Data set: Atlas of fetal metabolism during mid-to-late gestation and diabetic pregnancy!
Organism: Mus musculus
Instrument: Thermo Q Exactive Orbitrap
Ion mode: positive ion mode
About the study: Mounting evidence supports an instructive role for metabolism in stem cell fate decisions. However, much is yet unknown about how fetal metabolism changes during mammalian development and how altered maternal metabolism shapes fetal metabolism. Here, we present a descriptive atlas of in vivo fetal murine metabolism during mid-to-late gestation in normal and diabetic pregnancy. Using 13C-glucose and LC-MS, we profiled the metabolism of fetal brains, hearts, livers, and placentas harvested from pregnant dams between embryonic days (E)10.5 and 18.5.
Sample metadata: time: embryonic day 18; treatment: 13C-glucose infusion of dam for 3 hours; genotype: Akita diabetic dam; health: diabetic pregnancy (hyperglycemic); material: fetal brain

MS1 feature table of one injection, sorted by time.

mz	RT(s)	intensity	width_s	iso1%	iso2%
129.1017	749	1.1e5	20	-	-
147.1039	749	9.4e4	27	-	-
147.1199	749	8.8e4	27	-	-
322.0594	749	8.1e4	20	-	-
147.1358	749	6.7e4	20	-	-
811.2214	749	5.9e4	23	39	-
260.1704	749	4.3e4	30	-	-
935.3513	749	3.8e4	10	-	-
385.2425	749	2.8e4	30	-	-
957.3308	749	2.8e4	13	-	-
112.0754	749	2.4e4	30	-	-
130.0693	749	2.2e4	23	-	-
212.1197	749	2.1e4	50	-	-
468.2415	749	1.9e4	98	-	-
130.0910	749	1.7e4	16	-	-
621.0648	749	1.7e4	27	-	-
211.8478	749	1.3e4	64	-	-
177.0539	749	1.3e4	486	-	-
173.1278	749	1.1e4	489	-	-
421.3196	749	9.6e3	201	-	-
188.0910	749	9.6e3	133	-	-
150.0261	749	8.9e3	69	-	-
276.0699	752	1.7e5	23	11	-
286.0542	752	1.2e5	20	-	-
194.0438	752	1.1e5	23	-	-
258.0594	752	9.4e4	17	-	-
212.0544	752	8.0e4	26	-	-
986.1912	752	8.0e4	20	46	-
681.0980	752	6.6e4	20	29	-
679.2667	752	6.4e4	20	32	-
147.1217	752	5.3e4	33	-	-
533.1617	752	5.1e4	23	-	-
326.0881	752	4.9e4	20	-	-
73.9020	752	4.4e4	13	-	-
130.0491	752	4.3e4	26	-	-
710.0742	752	4.3e4	46	-	-
212.1076	752	4.1e4	53	-	-
643.1425	752	3.9e4	20	-	-
80.5180	752	3.0e4	20	-	-
327.0919	752	3.0e4	20	-	-
240.0490	752	2.9e4	20	-	-
129.0169	752	2.7e4	13	-	-
73.3517	752	2.3e4	13	-	-
491.1501	752	2.1e4	20	-	-
125.0375	752	2.0e4	421	-	-
546.1569	752	2.0e4	20	-	-
176.0332	752	1.8e4	13	-	-
447.3442	752	1.6e4	71	-	-
186.1229	752	1.5e4	80	-	-
166.0489	752	1.4e4	30	-	-
212.3408	752	1.3e4	50	-	-
104.0722	752	1.1e4	20	-	-
171.0878	752	1.1e4	26	-	-
154.0856	752	1.0e4	75	-	-
492.1800	755	1.2e5	17	19	-
213.0931	755	8.7e4	20	-	-
322.1422	755	7.6e4	23	-	-
353.1172	755	7.5e4	20	-	-
147.0759	755	5.3e4	129	-	-
254.1686	755	4.8e4	23	-	-
322.0497	755	3.5e4	23	-	-
981.2377	755	3.4e4	13	-	-
247.1769	755	3.2e4	23	-	-
367.1328	755	2.7e4	17	-	-
468.2965	755	2.0e4	17	-	-
827.1945	755	1.9e4	20	-	-
216.6307	755	1.8e4	23	-	-
257.1676	755	1.7e4	153	-	-
828.2531	755	1.7e4	33	-	-
439.2082	755	1.3e4	27	-	-
262.0492	755	1.2e4	27	-	-
277.1977	755	1.1e4	229	-	-
262.1423	755	1.1e4	340	-	-
225.1221	755	1.1e4	222	-	-
147.0936	759	1.8e5	26	-	-
257.1788	759	1.2e5	26	-	-
322.0950	759	7.9e4	23	-	-
174.1229	759	7.3e4	26	-	-
252.1622	759	6.9e4	26	-	-
177.1014	759	6.5e4	40	-	-
253.1654	759	5.3e4	26	-	-
212.0112	759	4.9e4	13	-	-
571.1172	759	4.0e4	23	-	-
490.1484	759	3.3e4	33	-	-
876.2099	759	2.7e4	17	-	-
123.5939	759	2.6e4	23	-	-
342.2004	759	1.9e4	26	-	-
128.0701	759	1.7e4	53	-	-
255.1721	759	1.7e4	17	-	-
84.0437	759	1.6e4	13	-	-
195.0642	759	1.3e4	84	-	-
709.6446	759	1.3e4	57	-	-
505.2189	759	1.2e4	20	-	-
212.1046	762	1.0e5	40	-	-
385.0707	762	7.8e4	29	24	-
147.1263	762	7.4e4	27	-	-
147.1017	762	6.6e4	26	-	-
687.1076	762	6.1e4	30	-	-
160.0748	762	5.9e4	40	-	-
212.1155	762	5.8e4	20	-	-
212.0745	762	5.7e4	33	-	-
157.1693	762	5.1e4	74	-	-
229.1533	762	4.3e4	26	-	-
492.1378	762	3.2e4	26	-	-
382.1985	762	3.2e4	33	-	-
256.1748	762	2.3e4	33	-	-
833.2061	762	1.9e4	26	-	-
246.1382	762	1.9e4	20	-	-
348.0700	762	1.5e4	23	-	-
512.1280	762	1.3e4	13	-	-
534.1649	762	1.2e4	20	-	-
271.2254	762	8.9e3	30	-	-
212.1265	765	9.9e4	231	-	-
212.1763	765	3.4e4	67	-	-
401.0480	765	3.2e4	33	-	-
212.1106	765	3.0e4	50	-	-
212.0689	765	2.4e4	16	-	-
382.0125	765	1.8e4	13	-	-
267.0577	765	1.4e4	20	-	-
186.1115	765	1.1e4	325	-	-
110.0711	765	1.1e4	67	-	-
366.0386	769	1.1e5	26	17	-
175.1409	769	7.9e4	27	-	-
407.0526	769	3.3e4	23	-	-
388.0203	769	2.8e4	20	-	-
212.0142	769	1.8e4	37	-	-
423.0300	769	1.8e4	13	-	-
464.0018	769	1.5e4	13	-	-
363.0444	769	1.4e4	20	-	-
267.0702	769	1.2e4	20	-	-
429.0348	769	1.1e4	13	-	-
160.1073	769	9.0e3	99	-	-
218.1376	769	8.8e3	366	-	-
191.0758	772	1.1e5	27	-	-
175.1256	772	1.1e5	27	-	-
209.0739	772	3.9e4	27	-	-
231.0683	772	2.2e4	27	-	-
243.1361	772	2.0e4	33	-	-
249.0659	772	1.9e4	20	-	-
618.0708	772	1.8e4	44	-	-
266.0773	772	1.5e4	20	-	-
464.0154	772	1.5e4	13	-	-
185.0678	772	1.4e4	16	-	-
202.1062	772	1.0e4	356	-	-
264.1578	772	9.8e3	387	-	-
288.2515	772	8.6e3	27	-	-
201.1226	772	8.4e3	37	-	-
213.1470	772	7.5e3	23	-	-
175.1786	775	7.1e4	23	-	-
179.1312	775	2.9e4	30	-	-
289.0521	775	1.6e4	16	-	-
253.0950	775	1.5e4	37	-	-
242.1566	775	1.2e4	366	-	-
284.2933	775	1.0e4	211	-	-
187.0956	775	1.0e4	142	-	-
165.1129	775	1.0e4	148	-	-
158.0917	778	1.2e5	30	11	-
178.1281	778	9.4e4	30	-	-
70.0649	778	3.9e4	30	-	-
218.9832	778	1.8e4	212	-	-
178.9854	778	1.2e4	149	-	-
157.1078	778	1.1e4	24	-	-
570.9956	778	9.7e3	54	-	-
190.1432	778	8.7e3	20	-	-
175.1427	782	1.8e5	27	8	-
137.0703	782	1.1e5	13	-	-
219.0818	782	9.6e4	27	-	-
175.0570	782	9.4e4	30	-	-
219.1075	782	4.3e4	24	-	-
349.2287	782	3.8e4	17	-	-
175.1306	782	3.5e4	27	-	-
295.0762	782	2.5e4	27	-	-
254.0911	782	2.4e4	27	-	-
213.0738	782	2.0e4	27	-	-
371.2101	782	1.8e4	14	-	-
317.0581	782	1.5e4	21	-	-
259.0740	782	1.4e4	21	-	-
235.0555	782	1.3e4	17	-	-
179.0897	782	1.1e4	24	-	-
89.0711	782	9.6e3	339	-	-
317.0455	782	9.0e3	20	-	-
198.0064	782	8.1e3	202	-	-
176.9608	782	6.7e3	164	-	-
175.0947	785	1.5e5	37	12	-
123.0400	785	1.4e5	490	12	-
255.0962	785	8.6e4	34	13	-
175.1284	785	6.2e4	30	-	-
175.1338	785	5.9e4	40	-	-
238.1136	785	5.7e4	27	-	-
175.1814	785	4.6e4	27	-	-
237.0798	785	3.5e4	24	-	-
275.0896	785	2.8e4	277	-	-
165.0667	785	2.5e4	328	-	-
130.0970	785	1.9e4	37	-	-
330.0713	785	1.1e4	71	-	-
284.1953	785	1.1e4	54	-	-
408.1862	785	1.0e4	17	-	-
82.0140	785	9.7e3	302	-	-
74.0233	785	8.0e3	17	-	-
313.0738	785	6.5e3	14	-	-
226.1067	785	6.1e3	111	-	-
200.2001	785	5.4e3	31	-	-
175.1026	788	4.6e4	37	-	-
203.0057	788	3.6e4	212	-	-
257.1518	788	2.1e4	20	-	-
354.0339	788	1.2e4	171	-	-
198.1226	788	9.4e3	353	-	-
175.1445	792	1.7e5	24	8	-
146.1645	792	1.1e5	535	8	-
180.0436	792	3.6e4	325	-	-
291.0671	792	1.7e4	284	-	-
174.9326	792	1.5e4	33	-	-
198.9424	792	9.2e3	41	-	-
253.1787	792	8.6e3	346	-	-
118.0999	792	8.2e3	360	-	-
186.9110	792	8.2e3	188	-	-
187.1069	792	7.5e3	177	-	-
148.0791	792	6.5e3	58	-	-
342.1681	792	6.2e3	326	-	-
164.0661	795	2.1e5	434	6	18
163.0321	795	2.5e4	308	-	-
212.1355	795	1.8e4	90	-	-
336.9131	795	1.1e4	17	-	-
215.0753	795	8.4e3	302	-	-
185.9896	795	5.7e3	14	-	-
142.9475	799	6.6e4	308	-	-
201.9719	799	2.1e4	209	-	-
240.1696	799	7.9e3	261	-	-
205.0034	799	7.5e3	55	-	-
151.0859	799	6.9e3	305	-	-
354.2829	799	5.9e3	48	-	-
220.9242	802	1.7e4	198	-	-
242.9982	802	1.5e4	181	-	-
164.0077	802	1.2e4	104	-	-
157.0852	802	8.1e3	346	-	-
180.9033	802	7.6e3	73	-	-
124.0035	802	6.9e3	295	-	-
188.0911	802	6.1e3	292	-	-
223.9533	805	1.8e4	291	-	-
239.9312	805	8.7e3	295	-	-
158.9212	805	8.6e3	184	-	-
621.8161	805	7.2e3	31	-	-
112.0504	805	6.0e3	170	-	-
171.1197	805	5.6e3	292	-	-
451.1171	809	8.4e4	17	28	21
473.0994	809	3.3e4	21	32	-
252.1619	809	2.0e4	27	-	-
189.1223	809	1.1e4	59	-	-
211.1158	812	2.9e4	27	-	-
189.1041	812	2.6e4	21	-	-
400.2212	812	2.0e4	24	-	-
233.0977	812	8.2e3	14	-	-
190.1309	816	4.4e4	27	-	-
144.1125	816	2.9e4	27	-	-
222.9198	816	1.4e4	212	-	-
193.0009	816	9.5e3	143	-	-
495.0813	816	7.1e3	17	-	-
104.0820	816	6.4e3	281	-	-
225.0191	816	6.3e3	233	-	-
112.0755	816	5.7e3	80	-	-
153.0500	816	5.1e3	24	-	-
217.9490	819	1.6e4	264	-	-
128.0814	819	5.1e3	84	-	-
189.1076	823	1.8e4	17	-	-
123.0068	823	8.2e3	295	-	-
162.1117	823	7.6e3	264	-	-
104.0590	823	6.8e3	254	-	-
149.0825	823	5.3e3	70	-	-
195.9732	826	7.2e3	264	-	-
236.1115	826	6.8e3	125	-	-
99.0553	826	6.1e3	298	-	-
226.1788	826	6.1e3	181	-	-
232.1168	826	5.5e3	171	-	-
212.0730	829	2.4e4	17	-	-
320.9268	829	9.4e3	28	-	-
171.0876	829	6.0e3	52	-	-
353.2051	829	5.6e3	120	-	-
262.8868	833	8.9e4	28	-	-
274.9578	833	8.8e4	28	-	-
279.9133	833	4.7e4	28	-	-
284.8686	833	4.4e4	28	-	-
306.8504	833	1.4e4	28	-	-
325.8946	833	1.3e4	24	-	-
366.9088	833	1.1e4	28	-	-
300.8424	833	9.1e3	17	-	-
360.9043	833	8.2e3	17	-	-
344.9269	833	8.2e3	21	-	-
278.8605	833	6.6e3	14	-	-
325.8828	833	6.0e3	14	-	-
106.9715	833	5.2e3	49	-	-
469.0184	836	1.1e4	24	-	-
473.9737	836	8.0e3	17	-	-
212.0683	840	8.8e3	36	-	-
143.0697	840	5.3e3	52	-	-
188.9569	840	5.0e3	31	-	-
81.0173	840	4.3e3	53	-	-
212.0527	843	1.4e4	171	-	-
382.1982	847	5.7e3	147	-	-
135.0799	847	4.7e3	25	-	-
187.1322	854	5.4e3	70	-	-
286.1997	854	5.0e3	28	-	-
337.8972	857	1.5e5	25	-	-
354.9237	857	1.1e5	25	-	-
342.8526	857	4.3e4	28	-	-
212.0634	857	4.1e4	32	-	-
359.8791	857	3.8e4	28	-	-
364.8345	857	3.4e4	25	-	-
212.1747	857	2.7e4	28	-	-
400.8938	857	2.0e4	25	-	-
386.8160	857	1.2e4	21	-	-
405.8482	857	1.2e4	25	-	-
154.0856	857	6.1e3	147	-	-
155.0696	857	4.2e3	49	-	-
468.8563	861	7.1e3	18	-	-
274.1747	861	5.4e3	57	-	-
253.1460	861	5.4e3	18	-	-
190.9565	861	5.0e3	25	-	-
342.2002	864	7.7e3	198	-	-
180.0858	864	7.3e3	285	-	-
536.1625	864	4.3e3	25	-	-
278.2100	868	4.1e3	25	-	-
193.0940	872	5.9e4	278	-	-
212.1776	872	2.6e4	32	-	-
129.1270	872	5.0e3	67	-	-
354.2830	872	4.5e3	32	-	-
249.1950	872	4.3e3	25	-	-
212.1242	875	3.0e4	32	-	-
136.9456	875	5.8e3	274	-	-
171.0877	875	5.6e3	105	-	-
118.0816	875	5.4e3	175	-	-
244.9323	875	5.2e3	25	-	-
153.0500	875	4.7e3	81	-	-
166.0491	875	4.4e3	25	-	-
78.9560	879	6.0e3	43	-	-
213.0639	879	4.7e3	53	-	-
118.0903	882	5.5e3	81	-	-
206.1382	882	4.6e3	73	-	-
212.1304	886	4.6e4	56	-	-
216.1587	886	5.8e3	126	-	-
260.0093	886	4.9e3	46	-	-
394.1871	886	4.5e3	53	-	-
292.9067	886	4.0e3	21	-	-
497.8853	889	1.1e4	25	-	-
137.9797	889	6.0e3	188	-	-
220.1766	889	5.7e3	133	-	-
253.1461	889	4.5e3	21	-	-
434.8898	893	2.3e4	25	-	-
212.0738	893	2.3e4	35	-	-
417.8631	893	1.2e4	21	-	-
103.1230	893	8.2e3	285	-	-
161.0914	893	5.4e3	74	-	-
188.9569	893	5.2e3	25	-	-
106.9715	893	4.5e3	46	-	-
286.1997	893	4.4e3	39	-	-
203.0518	896	9.5e3	261	-	-
221.0223	896	6.1e3	227	-	-
218.1095	896	5.1e3	74	-	-
186.1845	896	4.7e3	53	-	-
216.1948	896	4.3e3	32	-	-
212.0689	900	1.2e4	49	-	-
277.0935	900	8.1e3	265	-	-
377.9239	900	5.4e3	108	-	-
212.0597	903	6.4e4	60	-	-
212.1246	903	3.2e4	31	-	-
212.0773	903	1.5e4	140	-	-
202.0677	903	1.4e4	282	-	-
251.0533	903	7.2e3	268	-	-
194.0973	903	5.6e3	90	-	-
183.1372	903	5.2e3	109	-	-
279.0918	903	5.1e3	74	-	-
274.2725	903	4.5e3	28	-	-
113.0596	903	4.3e3	77	-	-
197.0079	907	1.4e4	281	-	-
140.0206	907	6.0e3	185	-	-
113.0708	907	5.8e3	267	-	-
180.9033	907	5.7e3	60	-	-
240.9968	907	5.6e3	158	-	-
220.9184	907	5.5e3	77	-	-
152.0699	907	5.2e3	46	-	-
288.2517	907	4.2e3	24	-	-
223.9851	910	9.5e3	285	-	-
143.0478	910	9.2e3	309	-	-
179.0097	914	4.8e3	49	-	-
213.1224	914	4.5e3	21	-	-
211.8470	917	5.6e3	67	-	-
81.0173	917	5.0e3	104	-	-
212.0631	921	5.1e4	25	-	-
209.0680	921	3.5e4	264	-	-
221.0731	924	5.5e3	99	-	-
143.0696	924	5.4e3	45	-	-
91.0539	924	4.5e3	39	-	-
199.0136	924	4.4e3	66	-	-
212.1177	928	1.4e4	73	-	-
108.0806	928	5.1e3	38	-	-
278.2100	928	4.3e3	28	-	-
122.0961	928	4.1e3	63	-	-
274.0555	932	2.4e4	295	-	-
335.1558	932	7.2e3	260	-	-
142.0512	932	6.9e3	285	-	-
239.1477	932	5.4e3	21	-	-
